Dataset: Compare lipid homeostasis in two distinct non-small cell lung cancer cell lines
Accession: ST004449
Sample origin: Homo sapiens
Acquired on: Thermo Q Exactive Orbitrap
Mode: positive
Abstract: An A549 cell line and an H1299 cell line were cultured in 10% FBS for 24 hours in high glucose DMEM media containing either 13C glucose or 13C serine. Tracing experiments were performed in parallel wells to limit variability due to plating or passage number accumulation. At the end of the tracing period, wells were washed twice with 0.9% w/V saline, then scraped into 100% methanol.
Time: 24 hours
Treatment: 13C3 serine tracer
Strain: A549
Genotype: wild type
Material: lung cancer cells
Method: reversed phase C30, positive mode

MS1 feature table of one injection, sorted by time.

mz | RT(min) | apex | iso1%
828.579 | 1.79 | 5.8e5 | 94
563.069 | 1.79 | 5.6e5 | 79
799.560 | 1.79 | 5.6e5 | 88
631.953 | 1.79 | 5.6e5 | 124
442.301 | 1.79 | 5.6e5 | -
312.238 | 1.79 | 5.5e5 | -
699.160 | 1.79 | 5.5e5 | 124
635.787 | 1.79 | 5.1e5 | 121
631.779 | 1.79 | 5.0e5 | 84
852.589 | 1.79 | 4.9e5 | -
392.233 | 1.79 | 4.7e5 | -
886.622 | 1.79 | 4.7e5 | 119
669.810 | 1.79 | 4.7e5 | 108
543.722 | 1.79 | 4.7e5 | -
738.515 | 1.79 | 4.6e5 | 72
713.835 | 1.79 | 4.6e5 | 127
908.637 | 1.79 | 4.6e5 | 100
442.319 | 1.79 | 4.5e5 | -
901.629 | 1.79 | 4.5e5 | 91
339.238 | 1.79 | 4.5e5 | -
567.741 | 1.79 | 4.5e5 | 86
937.655 | 1.79 | 4.5e5 | 90
548.393 | 1.79 | 4.5e5 | -
748.193 | 1.79 | 4.4e5 | -
573.073 | 1.79 | 4.3e5 | -
924.647 | 1.79 | 4.3e5 | -
923.641 | 1.79 | 4.2e5 | -
428.286 | 1.79 | 4.1e5 | -
281.196 | 1.79 | 4.1e5 | -
568.401 | 1.79 | 4.1e5 | -
486.328 | 1.79 | 4.0e5 | -
689.157 | 1.79 | 4.0e5 | -
647.444 | 1.79 | 3.9e5 | -
539.050 | 1.79 | 3.8e5 | -
968.673 | 1.79 | 3.8e5 | -
474.328 | 1.79 | 3.8e5 | -
384.259 | 1.79 | 3.7e5 | -
762.868 | 1.79 | 3.7e5 | -
553.402 | 1.79 | 3.6e5 | -
544.369 | 1.79 | 3.6e5 | -
